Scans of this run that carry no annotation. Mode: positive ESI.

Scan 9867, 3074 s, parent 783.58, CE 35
peakList = {
    502.38: 100,
    503.37: 78,
    472.09: 78,
    521.54: 64,
    520.37: 41,
    524.69: 39,
    599.50: 35,
    601.34: 26,
    600.32: 21,
    358.67: 19,
    671.21: 19,
    501.40: 16,
    621.03: 15,
    264.55: 12,
    459.99: 10,
    443.21: 10,
    547.14: 9,
    611.26: 8,
    455.15: 6,
    319.53: 6,
    504.48: 5,
    309.07: 4,
    724.34: 4,
    388.66: 3
}

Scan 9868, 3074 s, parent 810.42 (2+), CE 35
peakList = {
    736.30: 100,
    680.04: 90,
    736.96: 85,
    1164.48: 28,
    722.61: 25,
    666.01: 24,
    787.79: 21,
    1165.58: 19,
    788.49: 18,
    1065.52: 15,
    793.49: 15,
    727.69: 11,
    680.92: 10,
    1221.47: 10,
    1222.51: 8,
    994.39: 7,
    1066.54: 7,
    792.83: 7,
    801.59: 7,
    308.28: 5,
    728.52: 4,
    1136.50: 4,
    439.19: 4,
    538.34: 4,
    1166.69: 4,
    671.19: 4,
    1358.58: 3,
    456.26: 3
}

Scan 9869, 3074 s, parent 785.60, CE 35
peakList = {
    553.41: 100,
    554.16: 89,
    644.38: 85,
    520.38: 51,
    602.00: 49,
    502.55: 32,
    547.76: 27,
    503.29: 27,
    473.48: 24,
    767.35: 23,
    498.43: 22,
    438.77: 22,
    505.50: 22,
    734.88: 20,
    729.48: 20,
    523.31: 19,
    705.65: 18,
    763.48: 17,
    504.55: 17,
    377.72: 13,
    519.01: 13,
    653.06: 13,
    319.14: 12,
    769.63: 12,
    271.41: 11,
    295.35: 11,
    283.30: 10,
    387.04: 10
}

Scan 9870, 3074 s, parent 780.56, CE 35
peakList = {
    721.35: 100,
    500.45: 72,
    518.26: 61,
    502.52: 59,
    597.79: 33,
    543.47: 24,
    548.38: 17,
    622.09: 17,
    258.41: 15,
    309.57: 15,
    696.96: 14,
    722.44: 14,
    682.89: 14,
    492.53: 13,
    744.31: 12,
    324.26: 11,
    606.22: 11,
    600.65: 10,
    549.98: 10,
    520.85: 10,
    569.22: 9,
    734.61: 9,
    762.03: 7,
    245.20: 7,
    662.77: 7,
    438.00: 6,
    439.30: 5,
    446.37: 5
}

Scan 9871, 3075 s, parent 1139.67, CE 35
peakList = {
    1081.54: 100,
    1121.58: 39,
    1010.43: 4,
    1082.55: 3,
    1053.58: 3,
    1111.62: 2,
    1122.50: 2,
    914.56: 1
}

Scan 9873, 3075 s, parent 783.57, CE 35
peakList = {
    502.26: 100,
    503.43: 76,
    559.35: 67,
    520.79: 53,
    425.12: 27,
    504.58: 23,
    628.83: 20,
    642.05: 18,
    456.36: 17,
    768.19: 16,
    391.31: 14,
    575.68: 13,
    320.64: 13,
    605.75: 11,
    649.10: 11,
    491.50: 10,
    444.11: 9,
    557.36: 7,
    521.61: 7,
    401.38: 7,
    620.29: 7,
    375.28: 6,
    405.30: 6,
    608.62: 6,
    739.23: 4,
    555.37: 4,
    600.10: 3
}

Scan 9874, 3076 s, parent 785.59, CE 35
peakList = {
    553.32: 100,
    502.46: 50,
    503.59: 47,
    548.19: 44,
    644.57: 32,
    504.51: 32,
    767.44: 28,
    554.05: 25,
    729.46: 21,
    741.23: 19,
    547.26: 15,
    505.45: 15,
    445.96: 14,
    373.20: 13,
    643.59: 11,
    602.48: 11,
    431.89: 10,
    332.40: 9,
    699.45: 8,
    468.75: 8,
    618.82: 8,
    437.53: 7,
    379.11: 7,
    523.41: 6,
    520.40: 6,
    620.18: 6,
    522.29: 6,
    239.33: 6
}

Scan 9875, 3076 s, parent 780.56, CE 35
peakList = {
    502.25: 100,
    697.39: 92,
    721.38: 68,
    698.27: 35,
    490.79: 35,
    500.42: 35,
    686.64: 32,
    520.27: 31,
    600.67: 29,
    309.30: 21,
    727.87: 20,
    595.04: 17,
    516.42: 16,
    761.27: 14,
    553.58: 13,
    402.06: 11,
    664.46: 10,
    712.92: 10,
    618.45: 9,
    682.43: 9,
    731.30: 9,
    655.34: 8,
    456.48: 8,
    616.35: 8,
    464.61: 7,
    598.03: 7,
    586.50: 6,
    337.13: 6
}

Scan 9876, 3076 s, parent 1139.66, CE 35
peakList = {
    1081.49: 100,
    1121.56: 42,
    1010.49: 4,
    1111.57: 3,
    1053.55: 3,
    1082.75: 3,
    1122.65: 1,
    914.61: 1,
    879.44: 1,
    1082.15: 1
}

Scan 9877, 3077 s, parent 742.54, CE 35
peakList = {
    601.41: 100
}

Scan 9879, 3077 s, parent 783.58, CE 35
peakList = {
    502.35: 100,
    521.32: 58,
    554.12: 45,
    503.27: 35,
    520.11: 35,
    737.36: 32,
    500.18: 27,
    321.41: 20,
    462.25: 16,
    642.43: 14,
    337.65: 14,
    504.40: 13,
    575.62: 12,
    599.28: 11,
    559.16: 9,
    616.93: 9,
    643.63: 9,
    765.84: 7,
    602.46: 6,
    530.59: 5,
    373.34: 5,
    506.41: 4,
    625.04: 4,
    561.26: 4,
    761.39: 4,
    723.42: 4,
    283.37: 4,
    600.74: 3
}

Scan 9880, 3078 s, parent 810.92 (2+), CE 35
peakList = {
    736.64: 100,
    680.06: 45,
    788.11: 20,
    1164.47: 16,
    665.93: 14,
    722.53: 10,
    1065.42: 8,
    1165.49: 8,
    1221.54: 6,
    793.16: 5,
    994.38: 4,
    1222.56: 4,
    793.80: 4,
    681.01: 4,
    801.78: 4,
    1066.45: 3,
    308.19: 3,
    727.51: 3,
    728.32: 3,
    788.96: 2,
    538.36: 2,
    1166.38: 2,
    780.22: 2,
    456.13: 2,
    555.20: 2,
    1067.43: 1,
    666.92: 1,
    439.28: 1
}

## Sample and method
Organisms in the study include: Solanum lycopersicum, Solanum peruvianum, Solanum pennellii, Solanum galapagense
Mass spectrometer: LTQ-FT (Thermo Fisher Scientific)
This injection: cultivar: Furikoma; tissue: fruit; organism: Solanum lycopersicum
Dataset: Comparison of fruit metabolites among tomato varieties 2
